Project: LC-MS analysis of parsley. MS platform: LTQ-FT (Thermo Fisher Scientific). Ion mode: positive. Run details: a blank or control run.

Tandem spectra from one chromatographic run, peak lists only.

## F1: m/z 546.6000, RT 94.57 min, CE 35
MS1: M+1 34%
strong (>30%): 486.4350 505.1431 528.6500 529.5482
medium (5-30%): 178.9258 203.0341 251.2045 342.0516 350.3505 378.4525 397.2397 400.4495 406.7746 447.0854 488.7525 500.7670 510.2383 515.4765

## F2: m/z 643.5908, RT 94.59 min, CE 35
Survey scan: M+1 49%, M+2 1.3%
strong (>30%): 206.9027 373.0673 408.9050 583.3771 597.4084 607.5191 620.1558 625.6123
medium (5-30%): 280.1656 284.1505 335.3781 355.9820 370.4175 501.4263 529.6110 545.5536 621.1360 626.9753

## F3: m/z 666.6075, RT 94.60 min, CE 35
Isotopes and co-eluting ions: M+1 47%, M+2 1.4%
strong (>30%): 648.4367 649.2769 654.0319
medium (5-30%): 253.0977 277.0256 336.1740 338.3138 408.3631 495.4430 518.4051 574.2623 581.1604 610.4106 616.7872 617.4635 624.8892 631.0607 644.0363

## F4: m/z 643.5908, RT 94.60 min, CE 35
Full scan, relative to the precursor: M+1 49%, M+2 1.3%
strong (>30%): 487.3784 599.7360 626.0147 626.6530
medium (5-30%): 324.3781 335.2451 356.1248 452.7365 474.4080 557.1286 566.4136 577.3819 579.4142 582.4979 585.2603 603.3980 609.0996 627.3917

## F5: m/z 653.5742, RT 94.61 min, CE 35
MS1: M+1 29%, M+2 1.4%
strong (>30%): 383.2988 635.5944 636.7757
medium (5-30%): 201.0910 215.1987 219.1733 369.1688 371.3628 384.2946 389.1746 401.2900 402.2199 406.8586 439.1461
weak (<5%): 191.0558 247.2154 344.9982 404.2600

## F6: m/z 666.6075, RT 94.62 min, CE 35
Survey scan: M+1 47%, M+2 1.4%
strong (>30%): 311.1550 649.9785 650.6996
medium (5-30%): 329.1639 397.6630 433.3243 491.0569 499.2378 582.3205 590.9014 597.5425 608.7419 614.8388 619.3922 622.6404 623.7265 632.6339 638.9792

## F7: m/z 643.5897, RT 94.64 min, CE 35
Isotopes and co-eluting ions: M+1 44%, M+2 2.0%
strong (>30%): 239.2036 342.2364 369.1522 370.7878 393.7356 455.8727 529.1526 553.7017 559.3618 565.4081 567.3267 584.4405 598.5837 609.1827 613.3413 614.5613 625.9999 627.1752

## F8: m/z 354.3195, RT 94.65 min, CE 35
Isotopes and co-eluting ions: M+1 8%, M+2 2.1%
strong (>30%): 313.1749 331.0555
medium (5-30%): 295.3400 336.3609

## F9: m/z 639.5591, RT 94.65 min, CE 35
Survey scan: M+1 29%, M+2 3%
strong (>30%): 389.3020 407.0773 621.6047 622.6868
medium (5-30%): 201.1804 369.0458 370.4329 387.1713 396.3096 407.8249 436.4468 462.4874 579.3964 594.4774 604.1292 611.7636 612.6289 623.4794

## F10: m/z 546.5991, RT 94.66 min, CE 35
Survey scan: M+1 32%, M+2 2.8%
strong (>30%): 528.7408 529.4742
medium (5-30%): 269.2276 272.2015 283.2691 372.6837 399.4036 403.2648 423.7311 440.4697 448.4608 453.7095 458.5335 479.0131 483.3043 497.3445 503.6593 511.2621

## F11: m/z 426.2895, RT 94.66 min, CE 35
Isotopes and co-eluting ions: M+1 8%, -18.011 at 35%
strong (>30%): 380.3253 408.3744
medium (5-30%): 181.9803 198.1163 229.0392 274.2122 312.9501 314.1733 335.9091 349.9905 359.3539 370.2743 372.6609 379.3134 384.7530 398.1865 409.0456 411.1756

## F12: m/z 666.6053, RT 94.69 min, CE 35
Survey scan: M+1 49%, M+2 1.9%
strong (>30%): 649.4075
medium (5-30%): 236.9551 373.4437 377.0193 405.2159 417.1675 434.7037 455.6858 465.4062 469.5131 483.5544 491.4529 493.3853 532.1561 542.8897 626.4905 650.1258 658.0887

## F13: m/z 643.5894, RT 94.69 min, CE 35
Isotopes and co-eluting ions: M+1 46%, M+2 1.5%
strong (>30%): 603.7349 625.8466 627.3253
medium (5-30%): 262.9768 313.6634 333.3513 356.8712 531.8991 545.4929 549.7437 559.5638 585.6779 591.9542 601.7389 602.4371 609.0957 612.4404 627.9546

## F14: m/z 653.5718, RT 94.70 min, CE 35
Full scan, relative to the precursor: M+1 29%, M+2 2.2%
strong (>30%): 383.3439 635.5960
medium (5-30%): 187.1848 200.9380 219.1152 355.3387 389.2966 401.2431 403.3430 634.7763
weak (<5%): 229.1842 406.8925 599.6909 612.0394 617.4176

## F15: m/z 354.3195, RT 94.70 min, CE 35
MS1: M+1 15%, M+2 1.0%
strong (>30%): 313.2988 331.0829
medium (5-30%): 295.2711 326.3323 336.3041

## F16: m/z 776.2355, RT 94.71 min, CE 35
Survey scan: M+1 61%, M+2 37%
strong (>30%): 281.0581 355.0022 429.0716 574.4643 588.5209 673.3854 731.4389 734.2609 740.1172 741.0188 757.0663 758.1359
medium (5-30%): 341.1942 545.8221 631.6174 716.2292 729.3950 759.7258

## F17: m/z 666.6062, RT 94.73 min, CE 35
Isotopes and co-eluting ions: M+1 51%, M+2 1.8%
strong (>30%): 649.6147
medium (5-30%): 370.0724 393.2670 493.6033 505.5459 552.6092 574.6570 607.6839 609.3774 611.2274 621.3632 622.6628 623.5306 631.3943 635.6151 643.7759 650.3488 657.7405

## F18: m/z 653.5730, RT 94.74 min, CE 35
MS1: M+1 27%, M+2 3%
strong (>30%): 635.6365
medium (5-30%): 201.0606 215.1569 219.0270 247.1194 355.2474 383.3998 389.3900 401.2804 407.1470
weak (<5%): 233.1019 265.2076 382.7002

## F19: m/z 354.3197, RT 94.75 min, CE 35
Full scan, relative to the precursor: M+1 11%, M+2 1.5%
strong (>30%): 313.2471 331.1840
medium (5-30%): 295.2119 326.3852 336.2922

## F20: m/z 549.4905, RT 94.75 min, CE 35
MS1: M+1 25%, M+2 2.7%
strong (>30%): 239.1963 531.4490
medium (5-30%): 173.0783 255.2883 257.2227 280.9909 309.1546 342.3038 367.3440 415.0809 447.4604 458.5152 491.4307 503.3589 505.4730 519.0877
weak (<5%): 400.7605 443.1016

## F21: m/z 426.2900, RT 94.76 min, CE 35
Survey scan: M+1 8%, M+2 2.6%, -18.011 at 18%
strong (>30%): 407.6552
medium (5-30%): 214.1906 300.1757 336.1048 367.9288 380.4015 385.1970 395.1733 398.6850 405.2088 409.3846
weak (<5%): 237.0925

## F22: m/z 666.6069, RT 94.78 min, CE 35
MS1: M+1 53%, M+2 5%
strong (>30%): 649.4460
medium (5-30%): 284.1600 384.8345 390.9750 397.4263 433.8925 434.7328 465.4077 479.3490 545.4378 565.7233 599.6751 607.6679 609.4937 625.3575 626.8749 636.4698 651.2047

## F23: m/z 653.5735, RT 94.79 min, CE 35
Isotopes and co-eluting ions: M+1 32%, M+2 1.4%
strong (>30%): 383.3737 635.6569
medium (5-30%): 201.0872 215.0221 355.3887 369.2396 389.2989 401.2607 403.3512 406.9243
weak (<5%): 187.1368 205.0443

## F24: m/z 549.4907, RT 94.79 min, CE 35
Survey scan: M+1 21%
strong (>30%): 297.3608 531.2163
medium (5-30%): 294.2895 310.3656 313.3032 363.8446 365.1028 377.3972 443.5276 445.3407 461.4483 487.5916 500.3879 503.0386 504.2018 508.1304 531.8668 532.8649

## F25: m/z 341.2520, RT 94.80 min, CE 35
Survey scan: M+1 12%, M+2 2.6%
strong (>30%): 323.2932
medium (5-30%): 135.0239 173.0403 305.2395
weak (<5%): 121.0407 169.0744

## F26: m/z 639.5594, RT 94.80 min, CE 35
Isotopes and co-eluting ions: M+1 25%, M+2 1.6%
strong (>30%): 387.2657 388.8291 389.4373 390.4079 406.8051 407.8739 621.4370 622.4387
medium (5-30%): 205.1069 283.3559 341.2842 370.8101 371.4349 372.3346 586.3449 604.5680 612.3563 623.4969

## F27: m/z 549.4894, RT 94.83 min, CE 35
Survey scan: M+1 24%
strong (>30%): 239.1717 298.3204 530.6497 531.4354
medium (5-30%): 165.1011 219.0711 237.2661 255.0074 310.2817 361.4153 367.3531 384.2499 398.1888 419.4001 421.1395 490.0295 503.3038 505.1213

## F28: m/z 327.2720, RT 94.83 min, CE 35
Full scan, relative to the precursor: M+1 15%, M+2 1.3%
strong (>30%): 309.2841 310.3051
medium (5-30%): 213.1245 214.1643 249.2759 250.2711 282.3134
weak (<5%): 228.1440 292.2989

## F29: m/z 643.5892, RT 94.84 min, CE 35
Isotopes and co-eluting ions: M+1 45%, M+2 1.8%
strong (>30%): 627.4404
medium (5-30%): 365.3907 389.2046 408.3287 431.4052 437.1681 446.7960 461.6629 503.3444 507.4515 519.0350 543.4672 589.4356 599.3189 601.5112 603.7967 609.5948 628.3847

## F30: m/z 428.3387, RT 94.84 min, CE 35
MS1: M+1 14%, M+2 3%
strong (>30%): 410.4941
medium (5-30%): 175.1935 190.0792 228.0728 301.0106 311.3254 317.0895 318.3611 343.2265 361.1145 386.4744 387.7179 393.2608 399.4909 404.8941 409.8465 411.3511 413.4817

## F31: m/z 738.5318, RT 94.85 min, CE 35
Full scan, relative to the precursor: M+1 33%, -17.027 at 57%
strong (>30%): 401.8563 564.3184 591.6287 594.4581 597.7131 645.1584 720.4631 723.3800
medium (5-30%): 255.1587 309.3850 346.1789 482.9475 518.0927 547.4691 648.1335 681.5126 691.9443 702.1033

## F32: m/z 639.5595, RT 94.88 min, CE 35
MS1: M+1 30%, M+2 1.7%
strong (>30%): 389.3504 406.8645 621.4947
medium (5-30%): 204.9756 219.1144 256.8499 369.2804 371.4162 387.2552 425.3831 551.3295 553.3892 575.2124 593.4480 611.6854 622.3570 639.5507
weak (<5%): 623.1004

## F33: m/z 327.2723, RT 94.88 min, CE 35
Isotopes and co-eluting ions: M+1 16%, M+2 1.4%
strong (>30%): 309.2529 310.2701
medium (5-30%): 110.9670 213.1257 249.1970 250.2914 291.3558
weak (<5%): 97.0544 129.0255 143.0742 214.2102 282.2142 292.2712

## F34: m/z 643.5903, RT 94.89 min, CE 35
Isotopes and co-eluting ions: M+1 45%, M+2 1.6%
strong (>30%): 517.9693 603.7925 627.5779 628.5007
medium (5-30%): 278.2917 336.2789 347.1505 357.8036 368.2612 378.4211 582.5539 586.1865 588.2281 598.9713 608.2171 610.6944 613.3056 618.5143

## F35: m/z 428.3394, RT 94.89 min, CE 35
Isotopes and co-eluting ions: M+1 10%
strong (>30%): 387.2117 410.3470
medium (5-30%): 136.9633 225.7483 228.1901 271.3365 289.0976 317.3010 331.2184 382.4111 384.3796 393.3110 400.2231 405.2342 408.4144 409.3066 411.2789 412.4165

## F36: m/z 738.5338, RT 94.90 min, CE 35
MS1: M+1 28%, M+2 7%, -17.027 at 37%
strong (>30%): 478.4370 660.4623 689.3452 703.3578 706.1755 718.1843 720.6937 721.6494
medium (5-30%): 328.1425 454.1519 455.6525 552.4932 561.4063 603.4960 638.2728 656.7947 702.0425 719.5013

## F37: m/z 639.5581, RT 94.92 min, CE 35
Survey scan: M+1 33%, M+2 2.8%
strong (>30%): 389.2228 406.9435 621.5262
medium (5-30%): 205.0466 331.2493 369.2665 371.2783 387.3137 391.0962 603.5246 611.6301
weak (<5%): 443.4969 527.0109 616.2235

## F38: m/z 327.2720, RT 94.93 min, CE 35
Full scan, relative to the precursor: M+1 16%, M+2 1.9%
strong (>30%): 309.3083 310.2300
medium (5-30%): 128.9495 250.1611 282.3358
weak (<5%): 213.1448 214.1589 228.1233 249.2086

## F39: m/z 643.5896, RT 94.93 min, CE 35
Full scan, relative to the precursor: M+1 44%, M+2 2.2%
strong (>30%): 627.4698 628.5512
medium (5-30%): 223.9699 309.2445 337.1795 440.4611 546.1432 549.1088 574.2029 575.2222 579.1777 585.4359 600.5895 602.3665 619.0571 622.6005 636.0799 636.7304

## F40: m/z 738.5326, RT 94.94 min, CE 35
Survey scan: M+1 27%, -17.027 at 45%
strong (>30%): 719.6436
medium (5-30%): 245.2513 312.9312 408.2915 568.2024 619.6414 642.1580 652.7232 658.5135 664.3223 679.4069 703.2320 715.0952 716.8082 720.4033 721.5460

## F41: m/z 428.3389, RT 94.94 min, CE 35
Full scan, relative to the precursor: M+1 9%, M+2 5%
strong (>30%): 387.3592 410.3311
medium (5-30%): 151.0346 162.8300 221.1596 228.0573 244.9752 264.0559 269.7585 315.2485 318.2718 324.3737 352.1239 372.2921 379.3000 381.9947 383.0134 411.2389

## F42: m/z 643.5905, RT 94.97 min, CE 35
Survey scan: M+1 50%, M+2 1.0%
strong (>30%): 291.7451 343.2502 390.4361 445.9828 453.2957 548.7421 555.4175 582.0925 599.3949 611.5424 619.9044 625.5960
medium (5-30%): 392.3651 473.4559 490.9750 569.5201 584.4020 624.9626

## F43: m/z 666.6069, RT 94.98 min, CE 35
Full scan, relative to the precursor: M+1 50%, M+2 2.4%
strong (>30%): 311.2781 405.4337 413.1965 493.8094 547.6262 585.0120 606.9098 619.6732 624.8300 637.7737 643.7524 647.5586 648.6009
medium (5-30%): 215.1201 452.9146 564.6172 583.5695 621.9919

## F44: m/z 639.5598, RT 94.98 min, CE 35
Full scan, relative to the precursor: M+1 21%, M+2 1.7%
strong (>30%): 389.3511 406.9205 621.5815
medium (5-30%): 249.2195 371.4195 387.2833 593.2549 603.7112 611.6605
weak (<5%): 233.2144 341.3878 410.6501 421.4479

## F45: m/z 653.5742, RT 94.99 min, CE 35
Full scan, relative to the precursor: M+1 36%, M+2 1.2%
strong (>30%): 369.2490 383.3754 401.3449 635.8513 636.7017
medium (5-30%): 187.0056 201.0418 215.1280 218.8562 271.2395 327.1004 333.2675 384.3781 389.3948 402.4458 406.9088 608.3681 613.0607

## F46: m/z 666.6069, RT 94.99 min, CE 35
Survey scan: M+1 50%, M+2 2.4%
strong (>30%): 650.2015
medium (5-30%): 283.1633 348.4272 382.3843 386.4340 436.4558 439.2956 466.3477 486.3131 487.5223 555.2915 556.3091 565.2413 573.4039 594.5479 623.6200 631.6702 646.5566

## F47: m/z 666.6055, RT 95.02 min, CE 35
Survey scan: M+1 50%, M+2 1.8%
strong (>30%): 648.4908
medium (5-30%): 251.2436 285.2188 318.2938 336.1046 340.7753 370.2217 435.2493 466.4476 491.3717 542.5451 573.9841 589.7065 592.2814 606.2087 621.3018 631.3820 650.0115

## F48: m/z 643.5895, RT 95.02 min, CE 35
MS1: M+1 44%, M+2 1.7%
strong (>30%): 625.6088
medium (5-30%): 223.1423 236.7813 283.2890 336.2137 349.0903 379.0360 391.3435 392.7316 415.0536 454.4239 492.3993 568.1496 607.1943 607.8992 608.9368 620.6138 627.3548

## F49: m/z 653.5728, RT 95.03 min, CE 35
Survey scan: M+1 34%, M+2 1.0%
strong (>30%): 383.4210 401.1931 636.5198
medium (5-30%): 201.0430 215.1689 233.1483 333.3313 351.2720 384.3497 389.3836 390.1875 402.6815 407.0057 407.7073 425.1051 608.3109 635.5619 637.2552

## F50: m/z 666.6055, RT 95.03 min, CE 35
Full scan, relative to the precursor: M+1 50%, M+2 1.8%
strong (>30%): 632.5043 650.2266
medium (5-30%): 281.1674 311.2914 372.3630 397.7093 418.3598 459.4136 583.4212 610.2617 619.3604 622.4643 624.3482 625.4560 626.3165 633.4838 644.6986 646.0110

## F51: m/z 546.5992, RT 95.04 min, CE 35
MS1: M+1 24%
strong (>30%): 294.3014 297.3407 528.4639 529.4138
medium (5-30%): 373.4349 375.2981 464.4548 475.7645 479.3575 488.2347 489.4180 497.3348 500.5845 510.6553 511.3293 515.4433 522.8664 536.9921

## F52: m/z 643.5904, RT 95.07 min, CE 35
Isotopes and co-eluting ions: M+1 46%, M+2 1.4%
strong (>30%): 335.7648 593.7611 597.4389 599.9649 611.8526 625.4195
medium (5-30%): 313.1708 400.7234 407.3939 431.6508 512.2131 527.0082 534.6891 569.2029 577.3257 584.6325 614.6069 626.2223

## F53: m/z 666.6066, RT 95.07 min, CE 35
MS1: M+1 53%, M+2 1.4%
strong (>30%): 648.6972
medium (5-30%): 245.1800 341.4102 349.3060 404.3985 464.5474 512.3283 539.7415 573.2252 593.5817 594.8392 620.3212 632.5885 635.5128 637.8882 657.2901

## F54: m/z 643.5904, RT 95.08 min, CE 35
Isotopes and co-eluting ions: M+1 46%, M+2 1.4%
strong (>30%): 595.3377 626.4958 627.5726
medium (5-30%): 263.1860 371.9251 373.1420 380.0282 406.2910 420.5104 424.4988 433.3345 497.6938 515.3052 577.5419 580.2939 602.7884 605.0724 612.7487

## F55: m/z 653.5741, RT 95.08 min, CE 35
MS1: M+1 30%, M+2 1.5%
strong (>30%): 215.0611 383.3643 401.3441 635.6949 636.5925
medium (5-30%): 201.0952 218.9633 229.1373 323.0760 331.1824 355.4376 384.3532 389.3879 406.8608 569.0458 599.8760 601.0621 637.6053

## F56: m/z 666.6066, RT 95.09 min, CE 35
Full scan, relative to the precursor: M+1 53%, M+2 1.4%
strong (>30%): 555.5302 608.3834 624.8526 650.5499
medium (5-30%): 229.1801 271.2516 283.3533 340.6793 369.1537 434.9330 487.5648 527.2076 552.4437 618.6925 622.6689 637.9005 649.5370 654.6862

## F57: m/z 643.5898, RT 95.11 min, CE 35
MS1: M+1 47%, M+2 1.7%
strong (>30%): 626.3842
medium (5-30%): 272.7753 333.7275 335.2485 343.4139 373.1993 377.6836 426.4449 450.1112 535.6265 559.3637 573.1770 595.5425 598.3970 609.0662 613.4951 616.0720 627.5910

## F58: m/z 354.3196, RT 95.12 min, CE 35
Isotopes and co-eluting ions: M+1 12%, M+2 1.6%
strong (>30%): 313.2412 331.1980
medium (5-30%): 295.2476 326.4025 336.3315

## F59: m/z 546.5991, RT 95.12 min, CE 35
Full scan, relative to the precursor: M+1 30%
strong (>30%): 296.3398
medium (5-30%): 528.3698 529.3558
weak (<5%): 511.0851

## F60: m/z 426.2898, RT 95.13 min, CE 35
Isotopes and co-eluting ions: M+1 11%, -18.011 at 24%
strong (>30%): 407.4526 408.1798
medium (5-30%): 206.0120 236.0392 259.1784 263.2079 310.3846 322.7316 349.2093 352.2315 355.3909 364.3659 372.1981 377.1201 380.1359 381.3452 390.1723 403.0617

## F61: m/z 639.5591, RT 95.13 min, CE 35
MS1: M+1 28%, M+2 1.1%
strong (>30%): 389.3765 390.4155 612.5947 621.6802 622.5322
medium (5-30%): 205.0410 283.3384 369.2825 370.3068 371.2045 387.2122 388.2450 406.8730 408.1924 541.4350 598.8239 611.5712 623.3100

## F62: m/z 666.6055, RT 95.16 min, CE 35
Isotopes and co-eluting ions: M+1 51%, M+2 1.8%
strong (>30%): 649.5101
medium (5-30%): 263.1028 311.0410 362.1230 415.3274 469.8438 531.3932 555.4139 578.5731 588.4406 613.3777 620.6962 623.8293 639.7293 640.6068 642.5225 650.9947 654.8644

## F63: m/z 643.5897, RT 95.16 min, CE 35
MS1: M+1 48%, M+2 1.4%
strong (>30%): 265.3204 335.3399 371.2653 492.3075 523.2997 528.0609 564.0496 608.8160 621.2582 626.7130 640.2664
medium (5-30%): 385.3688 459.5136 481.3317 556.3988 559.7318 570.5928 584.4174

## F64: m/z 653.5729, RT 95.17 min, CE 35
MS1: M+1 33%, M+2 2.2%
strong (>30%): 383.4457 635.1876 635.7897
medium (5-30%): 187.0239 201.1215 215.1050 331.3290 333.3706 355.1853 369.3449 373.3167 389.3223 401.3256 403.3353 407.0004 439.4741 480.9787 597.5728

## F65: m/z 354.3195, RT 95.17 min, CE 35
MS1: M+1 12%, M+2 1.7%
strong (>30%): 313.2960 331.0898
medium (5-30%): 295.2280 336.3714

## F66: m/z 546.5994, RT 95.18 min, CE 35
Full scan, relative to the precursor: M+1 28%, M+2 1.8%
strong (>30%): 294.3628 528.2721 529.2197
medium (5-30%): 245.8507 337.9925 400.8185 403.2732 424.4811 458.5184 460.1550 479.1157 486.8291 493.2794 497.4376 505.3727 506.0859 530.1918 537.4276

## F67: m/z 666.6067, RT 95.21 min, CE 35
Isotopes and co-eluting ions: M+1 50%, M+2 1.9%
strong (>30%): 626.0018 639.3817 649.5093
medium (5-30%): 219.1636 389.3384 430.9288 490.4849 526.4423 546.9208 562.4669 579.2637 580.4815 609.7856 618.2505 621.4666 631.6058 648.6667 650.6285

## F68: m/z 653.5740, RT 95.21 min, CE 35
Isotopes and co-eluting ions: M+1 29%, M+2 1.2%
strong (>30%): 383.3868 635.7090
medium (5-30%): 190.8975 201.0849 215.0564 243.2338 327.3508 371.2845 389.3992 401.2391 403.4080 407.0448 439.4606 443.3005 634.9886
weak (<5%): 341.0552 369.3863 612.4415

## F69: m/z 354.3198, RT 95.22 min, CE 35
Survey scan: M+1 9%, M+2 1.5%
strong (>30%): 313.2178 331.0934
medium (5-30%): 295.1743 326.3961 336.2740

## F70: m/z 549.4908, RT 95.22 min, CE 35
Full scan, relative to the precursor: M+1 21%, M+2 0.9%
strong (>30%): 531.3984
medium (5-30%): 221.2645 239.2369 265.2189 313.2459 355.4254 361.2917 369.9271 377.4289 472.0482 489.7405 503.5732 506.1529 508.0752 517.2590 519.4841 522.2217 533.5500

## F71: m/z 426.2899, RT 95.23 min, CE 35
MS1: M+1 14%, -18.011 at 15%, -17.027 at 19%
strong (>30%): 397.8159 407.6924
medium (5-30%): 159.1183 175.0609 235.7911 239.9438 251.2494 286.0295 290.7449 331.3344 339.2312 372.8852 379.2344 380.3246 385.4289 391.1972 398.4695 406.3739

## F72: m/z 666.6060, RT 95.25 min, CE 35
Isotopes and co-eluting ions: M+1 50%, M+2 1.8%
strong (>30%): 631.0567 649.5401 658.2213
medium (5-30%): 292.8807 365.2745 371.0817 415.1926 417.4781 419.2648 439.3803 447.2816 456.3454 511.8033 582.7256 603.1248 607.1845 617.6624 650.5836

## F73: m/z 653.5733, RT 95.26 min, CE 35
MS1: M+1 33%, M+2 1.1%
strong (>30%): 383.3158 635.5228
medium (5-30%): 201.1512 219.2423 341.2742 355.3414 389.3329 401.1954 439.1899 644.3958
weak (<5%): 187.1304

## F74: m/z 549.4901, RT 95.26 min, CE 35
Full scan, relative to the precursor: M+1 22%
strong (>30%): 531.3035
medium (5-30%): 238.9987 295.2880 309.3666 311.1249 375.2527 431.7326 489.4879 491.0103 503.3480 512.6183 513.8655 521.7441 525.3777 531.9938 532.6805 533.5174
weak (<5%): 283.7105
